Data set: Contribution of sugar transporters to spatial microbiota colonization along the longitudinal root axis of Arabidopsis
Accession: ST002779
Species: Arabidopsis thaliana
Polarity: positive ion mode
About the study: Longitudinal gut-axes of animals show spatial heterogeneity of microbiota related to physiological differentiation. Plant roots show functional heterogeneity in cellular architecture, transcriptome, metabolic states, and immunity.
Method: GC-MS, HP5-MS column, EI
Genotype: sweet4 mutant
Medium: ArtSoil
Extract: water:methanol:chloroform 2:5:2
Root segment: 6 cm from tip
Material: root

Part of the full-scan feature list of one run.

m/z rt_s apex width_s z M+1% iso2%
292.1 989 1.8e3 2 - - -
290.1 989 6.1e3 2 1 27 -
316.1 990 1.9e3 2 1 35 -
204.1 993 8.8e3 2 - - -
293.1 993 1.8e3 2 - - -
97.0 995 2.7e3 2 - - -
126.1 995 5.0e3 2 - - -
139.1 995 3.4e3 2 - - -
111.1 995 2.1e3 2 - - -
83.0 995 2.0e3 2 - - -
157.1 996 8.4e3 2 1 14 10
155.0 996 3.7e3 2 - - -
229.1 996 2.9e3 2 - - -
143.0 996 2.1e3 2 - - -
319.2 998 1.3e4 2 1 28 16
205.1 998 7.5e3 2 1 22 -
369.1 1001 1.9e3 2 1 30 -
221.0 1001 5.0e3 2 - - -
295.0 1001 2.7e3 2 - - -
143.0 1002 1.9e3 3 - - -
111.1 1002 3.4e3 3 - - -
126.1 1002 6.7e3 2 - - -
155.1 1002 4.8e3 2 - - -
139.1 1002 4.8e3 3 1 17 -
229.1 1002 4.3e3 2 1 25 -
97.1 1002 4.0e3 3 - - -
231.1 1002 2.0e3 2 - - -
247.1 1002 1.8e3 3 1 27 -
157.1 1002 1.0e4 2 1 15 14
125.0 1002 1.9e3 2 - - -
83.0 1002 2.6e3 5 - - -
218.1 1005 2.8e3 4 - - -
221.1 1007 1.9e3 2 - - -
157.1 1012 1.0e4 2 1 16 28
155.0 1012 4.6e3 2 - - -
139.1 1012 3.9e3 2 - - -
85.0 1012 2.3e3 6 - - -
262.2 1012 1.7e4 2 1 25 -
129.0 1012 1.6e4 6 - - -
96.1 1012 1.2e4 2 - - -
82.1 1012 1.1e4 1 - - -
150.1 1012 1.0e4 2 - - -
135.1 1012 1.0e4 2 - - -
109.1 1012 9.7e3 2 - - -
121.1 1012 8.8e3 2 - - -
145.1 1012 8.6e3 6 - - -
178.1 1012 8.2e3 1 - - -
68.1 1012 8.1e3 1 - - -
97.1 1012 7.9e3 2 - - -
80.0 1012 7.9e3 2 - - -
123.1 1012 7.7e3 2 - - -
110.1 1012 7.6e3 2 - - -
83.1 1012 7.4e3 2 - - -
93.0 1012 7.4e3 2 - - -
136.1 1012 7.0e3 2 - - -
220.2 1012 6.9e3 1 - - -
94.1 1012 6.7e3 2 - - -
107.0 1012 6.3e3 2 - - -
164.1 1012 6.1e3 1 - - -
108.1 1012 5.4e3 2 - - -
229.1 1012 4.7e3 2 - - -
124.1 1012 4.4e3 2 - - -
137.1 1012 4.4e3 2 - - -
111.1 1012 4.3e3 2 - - -
122.1 1012 4.3e3 2 - - -
138.1 1012 3.8e3 1 - - -
163.1 1012 3.7e3 2 - - -
151.1 1012 3.2e3 2 - - -
187.1 1012 3.0e3 2 - - -
146.0 1012 2.8e3 3 - - -
179.1 1012 2.8e3 2 - - -
143.0 1012 2.8e3 2 - - -
213.1 1012 2.7e3 2 1 25 -
352.2 1012 2.7e3 1 1 27 -
171.0 1012 2.6e3 3 - - -
177.1 1012 2.6e3 1 - - -
409.1 1012 2.4e3 1 1 40 12
125.1 1012 2.2e3 2 - - -
99.0 1012 2.2e3 6 - - -
89.0 1012 2.2e3 3 - - -
215.1 1012 2.2e3 1 - - -
231.1 1012 2.1e3 2 - - -
165.1 1012 2.1e3 3 - - -
183.0 1012 1.9e3 4 - - -
92.0 1012 1.9e3 2 - - -
173.1 1012 4.6e3 1 - - -
201.1 1012 3.1e3 2 - - -
152.1 1012 2.6e3 3 - - -
234.2 1012 2.4e3 1 - - -
169.0 1013 2.0e3 5 - - -
98.0 1014 4.5e3 3 - - -
264.2 1014 4.2e3 1 1 25 -
199.1 1014 3.9e3 3 - - -
222.2 1014 3.8e3 2 1 27 -
185.0 1014 3.4e3 5 - - -
118.0 1014 2.4e3 6 - - -
180.1 1014 2.4e3 2 - - -
257.1 1014 2.3e3 3 - - -
132.0 1014 5.1e3 6 - - -
84.0 1014 4.0e3 6 - - -
203.1 1014 2.2e3 3 - - -
160.1 1015 2.8e3 2 - - -
120.0 1015 2.3e3 1 - - -
108.1 1015 1.4e4 1 - - -
80.1 1015 1.0e4 2 - - -
119.0 1015 5.3e3 2 - - -
150.1 1015 4.4e3 2 - - -
243.1 1015 2.3e3 4 - - -
161.0 1015 2.2e3 2 - - -
61.0 1015 2.0e3 5 - - -
178.1 1015 1.9e3 2 - - -
162.1 1015 1.8e3 2 - - -
95.1 1015 1.7e4 2 - - -
93.1 1015 1.2e4 2 - - -
335.2 1015 1.0e4 2 1 31 -
91.0 1015 9.3e3 2 - - -
107.1 1015 9.3e3 2 - - -
135.1 1015 8.5e3 2 - - -
94.1 1015 8.2e3 2 - - -
121.1 1015 8.2e3 2 - - -
133.0 1015 6.8e3 8 - - -
105.1 1015 5.5e3 2 - - -
122.1 1015 5.2e3 2 - - -
136.1 1015 5.1e3 1 - - -
173.1 1015 4.7e3 2 - - -
130.0 1015 3.5e3 6 - - -
350.2 1015 2.6e3 2 1 35 -
106.0 1015 2.6e3 2 - - -
92.0 1015 2.5e3 2 - - -
164.1 1015 2.3e3 1 - - -
120.1 1015 2.2e3 1 - - -
177.0 1015 2.2e3 2 - - -
163.1 1015 4.0e3 2 - - -
175.1 1015 2.8e3 3 - - -
116.0 1016 2.7e3 6 - - -
146.1 1016 2.9e3 2 - - -
357.1 1016 2.9e3 2 - - -
101.0 1016 2.8e3 3 - - -
299.0 1016 2.9e3 3 1 29 18
339.3 1016 1.5e4 1 - - -
180.1 1016 1.9e3 2 - - -
103.0 1018 6.3e3 5 - - -
221.0 1018 2.4e3 3 - - -
365.2 1018 2.4e3 2 - - -
217.1 1018 1.2e4 2 - - -
364.2 1018 4.6e3 2 - - -
262.1 1018 4.4e3 2 - - -
305.0 1018 3.2e3 2 - - -
277.1 1018 2.3e3 2 - - -
172.0 1018 2.1e3 2 - - -
202.0 1018 1.9e3 3 - - -
306.1 1018 1.8e3 2 - - -
394.2 1018 4.3e3 2 - - -
189.0 1018 3.7e3 2 - - -
393.2 1018 3.6e3 2 - - -
395.1 1018 2.5e3 2 1 30 16
372.2 1020 4.1e3 2 1 39 16
312.2 1023 2.4e3 2 - - -
106.0 1023 1.9e3 3 - - -
67.1 1023 1.7e4 2 - - -
85.1 1023 1.4e4 2 - - -
72.1 1023 1.3e4 2 - - -
241.2 1023 1.2e4 2 - - -
61.0 1023 1.2e4 2 1 6 9
89.0 1023 1.1e4 2 - - -
109.1 1023 1.1e4 2 - - -
99.0 1023 1.1e4 2 - - -
105.0 1023 1.0e4 2 - - -
70.1 1023 9.7e3 2 - - -
135.1 1023 8.6e3 2 1 16 25
173.1 1023 8.1e3 2 - - -
93.1 1023 7.1e3 2 - - -
121.0 1023 6.5e3 2 1 17 -
311.2 1023 6.3e3 2 - - -
285.2 1023 6.1e3 2 - - -
101.0 1023 6.1e3 2 - - -
174.1 1023 5.6e3 2 - - -
82.1 1023 5.6e3 2 - - -
107.0 1023 5.6e3 2 - - -
125.1 1023 5.5e3 2 - - -
115.0 1023 5.4e3 2 - - -
68.1 1023 5.1e3 2 - - -
91.0 1023 3.8e3 2 - - -
139.1 1023 3.3e3 2 - - -
168.1 1023 3.2e3 2 - - -
110.1 1023 3.1e3 2 - - -
140.1 1023 2.9e3 2 - - -
167.1 1023 2.6e3 2 - - -
90.0 1023 1.9e3 2 - - -
233.1 1023 1.9e3 2 - - -
171.1 1023 1.7e4 2 1 19 -
271.2 1023 1.5e4 2 1 25 14
84.1 1023 1.4e4 2 - - -
188.1 1023 1.1e4 2 - - -
215.1 1023 1.1e4 2 - - -
112.1 1023 1.0e4 2 - - -
327.2 1023 9.4e3 2 1 35 -
229.1 1023 7.2e3 2 - - -
199.1 1023 6.6e3 2 - - -
157.0 1023 6.4e3 2 - - -
96.0 1023 6.1e3 2 - - -
154.1 1023 5.8e3 2 - - -
213.1 1023 5.4e3 2 - - -
223.2 1023 5.3e3 2 - - -
283.2 1023 5.0e3 2 1 31 -
355.3 1023 5.0e3 2 - - -
87.0 1023 4.8e3 2 - - -
339.2 1023 4.8e3 2 - - -
269.1 1023 4.7e3 2 - - -
123.1 1023 4.6e3 2 - - -
86.0 1023 4.0e3 2 - - -
113.0 1023 3.9e3 2 - - -
189.1 1023 3.5e3 2 - - -
210.1 1023 3.4e3 2 - - -
216.1 1023 3.3e3 2 - - -
163.1 1023 2.5e3 1 - - -
200.0 1023 2.3e3 2 - - -
286.2 1023 2.2e3 1 - - -
266.2 1023 2.2e3 1 - - -
124.0 1023 2.0e3 2 - - -
237.2 1023 1.9e3 2 - - -
224.2 1023 1.9e3 2 - - -
94.1 1023 1.9e3 2 - - -
158.0 1023 1.8e3 2 - - -
88.0 1023 1.8e3 2 - - -
291.1 1025 2.6e3 2 - - -
333.1 1025 2.6e3 4 - - -
292.0 1025 2.0e3 3 - - -
307.1 1025 1.8e3 2 - - -
239.0 1026 9.4e3 2 1 28 -
308.1 1026 4.9e3 2 1 30 14
389.1 1026 4.8e3 2 1 26 -
367.1 1026 3.6e3 2 1 33 -
205.1 1026 3.6e3 4 - - -
209.0 1026 2.6e3 6 - - -
332.1 1026 2.4e3 3 - - -
381.1 1026 2.3e3 2 1 36 -
360.1 1026 2.0e3 2 - - -
396.0 1026 1.9e3 2 - - -
398.1 1026 1.6e4 2 1 29 18
422.1 1026 1.6e4 2 1 37 22
255.1 1026 1.6e4 2 1 28 -
217.1 1026 1.5e4 2 - - -
587.3 1026 1.4e4 2 1 43 28
369.1 1026 1.4e4 2 - - -
344.2 1026 1.2e4 2 - - -
318.1 1026 1.1e4 2 - - -
204.1 1026 1.0e4 3 - - -
270.1 1026 1.0e4 2 - - -
345.1 1026 9.8e3 2 - - -
305.1 1026 8.7e3 2 - - -
407.1 1026 7.4e3 2 1 34 -
370.1 1026 7.3e3 2 1 41 16
373.1 1026 6.4e3 2 1 32 -
394.1 1026 6.2e3 2 - - -
181.0 1026 6.1e3 2 - - -
225.0 1026 6.0e3 3 - - -
169.0 1026 5.3e3 3 - - -
433.2 1026 5.3e3 2 - - -
497.2 1026 5.1e3 2 1 46 -
245.1 1026 5.0e3 3 - - -
306.1 1026 4.3e3 2 - - -
432.2 1026 4.3e3 2 - - -
142.1 1026 4.0e3 3 - - -
383.1 1026 4.0e3 2 1 34 17
319.1 1026 4.0e3 2 - - -
153.0 1026 3.8e3 3 - - -
272.1 1026 3.5e3 2 - - -
434.2 1026 3.1e3 2 1 39 12
221.0 1026 2.8e3 4 - - -
395.1 1026 2.8e3 2 - - -
226.0 1026 2.7e3 3 - - -
388.1 1026 2.7e3 2 - - -
469.1 1026 2.4e3 2 - - -
409.1 1026 2.2e3 2 1 20 17
267.0 1026 2.0e3 3 - - -
320.1 1026 1.9e3 2 1 29 -
151.0 1026 1.8e3 3 - - -
230.1 1026 9.3e3 3 - - -
387.1 1026 6.1e3 2 - - -
231.0 1026 3.2e3 3 - - -
190.0 1026 3.0e3 4 - - -
280.0 1026 2.6e3 2 - - -
375.0 1026 2.0e3 2 1 27 -
331.1 1026 3.0e3 4 - - -
72.1 1027 3.4e3 2 - - -
80.0 1027 2.8e3 3 - - -
214.0 1027 1.8e3 3 - - -
100.0 1027 1.4e4 2 - - -
218.1 1027 1.1e4 2 - - -
115.1 1027 1.1e4 2 - - -
244.1 1027 1.0e4 3 - - -
274.1 1027 8.7e3 1 1 26 21
346.1 1027 5.5e3 2 - - -
114.1 1027 5.5e3 2 - - -
116.0 1027 5.3e3 2 - - -
139.0 1027 5.3e3 2 - - -
258.1 1027 4.4e3 2 - - -
253.0 1027 4.2e3 3 - - -
126.0 1027 4.1e3 4 - - -
195.0 1027 4.0e3 3 - - -
141.0 1027 4.0e3 3 - - -
182.1 1027 3.8e3 2 - - -
102.1 1027 3.5e3 2 - - -
172.0 1027 3.4e3 2 - - -
98.0 1027 3.3e3 2 - - -
197.0 1027 3.3e3 3 - - -
232.1 1027 3.3e3 2 - - -
252.1 1027 3.3e3 2 - - -
140.0 1027 3.2e3 2 - - -
347.1 1027 3.1e3 2 - - -
170.0 1027 2.6e3 3 - - -
144.0 1027 2.5e3 3 - - -
174.0 1027 2.4e3 2 - - -
167.0 1027 2.2e3 3 - - -
302.0 1027 2.1e3 3 - - -
328.0 1027 2.1e3 3 - - -
284.0 1027 1.9e3 2 - - -
155.0 1027 9.6e3 2 - - -
297.1 1027 9.6e3 1 1 28 -
324.1 1027 9.3e3 1 - - -
259.1 1027 8.8e3 1 1 28 16
210.0 1027 8.7e3 2 - - -
516.3 1027 8.6e3 2 1 49 26
216.1 1027 8.0e3 1 - - -
488.3 1027 6.8e3 2 1 42 26
426.2 1027 6.8e3 1 1 42 21
154.0 1027 6.7e3 2 - - -
188.1 1027 5.4e3 1 - - -
219.0 1027 3.4e3 3 - - -
179.0 1027 2.9e3 2 - - -
531.3 1028 4.0e3 2 1 50 22
89.0 1031 2.2e3 3 - - -
189.0 1032 4.3e3 2 - - -
335.1 1032 7.4e3 2 1 33 -
172.1 1032 7.3e3 2 - - -
394.2 1032 6.4e3 2 1 42 27
305.1 1032 4.5e3 2 - - -
365.2 1032 3.6e3 2 1 32 21
393.1 1032 3.5e3 2 - - -
235.1 1032 3.2e3 2 1 24 -
306.1 1032 2.1e3 2 - - -
334.1 1032 1.5e4 2 - - -
364.2 1032 3.9e3 2 - - -
221.0 1032 3.9e3 2 1 22 -
173.0 1032 3.2e3 2 - - -
277.1 1032 2.8e3 2 - - -
262.1 1032 2.3e3 2 - - -
245.0 1032 2.0e3 2 - - -
233.0 1032 2.2e3 2 - - -
81.0 1033 3.9e3 2 - - -
331.1 1033 2.9e3 2 - - -
253.0 1036 3.7e3 2 - - -
429.1 1037 5.3e3 2 1 41 28
221.1 1037 5.0e3 2 1 23 16
355.1 1038 5.6e3 2 1 38 25
281.0 1038 4.6e3 2 1 28 25
144.1 1039 2.1e3 2 - - -
174.0 1039 2.3e3 2 - - -
284.2 1040 7.2e3 2 1 23 4
70.0 1040 3.3e3 2 - - -
152.1 1040 3.4e3 2 - - -
123.1 1040 1.9e3 2 - - -
331.1 1043 3.4e3 2 - - -
361.1 1043 2.6e3 2 1 28 18
396.1 1043 1.8e3 2 1 39 23
116.0 1043 4.4e3 2 - - -
368.1 1043 2.9e3 2 - - -
161.0 1043 2.5e3 2 - - -
101.0 1043 2.0e3 3 - - -
117.1 1044 9.6e3 2 1 15 -
393.1 1053 3.1e3 2 1 42 22
334.1 1053 1.8e3 2 - - -
216.1 1053 2.6e3 2 - - -
203.1 1054 9.3e3 2 - - -
282.1 1054 1.9e3 2 - - -
98.0 1054 4.4e3 2 - - -
85.0 1054 3.2e3 2 - - -
194.1 1054 2.0e3 2 - - -
319.1 1057 4.4e3 3 - - -
165.1 1057 3.6e3 2 - - -
342.1 1057 3.1e3 2 - - -
156.0 1057 2.2e3 3 - - -
205.1 1057 4.1e3 3 - - -
253.0 1057 2.4e3 3 - - -
290.1 1058 1.2e4 3 1 29 11
66.9 1058 1.9e3 8 - - -
131.0 1059 1.0e4 3 - - -
221.1 1062 5.2e3 2 - - -
295.1 1062 2.6e3 2 - - -
245.0 1063 2.2e3 2 - - -
203.1 1066 3.7e3 2 - - -
355.3 1067 3.0e3 2 1 27 -
204.0 1068 7.4e3 3 - - -
218.1 1069 4.8e3 2 - - -
219.0 1069 2.0e3 3 - - -
299.1 1070 1.7e4 2 1 23 17
217.1 1070 1.6e4 2 - - -
129.0 1070 4.8e3 3 - - -
89.0 1070 1.9e3 3 - - -
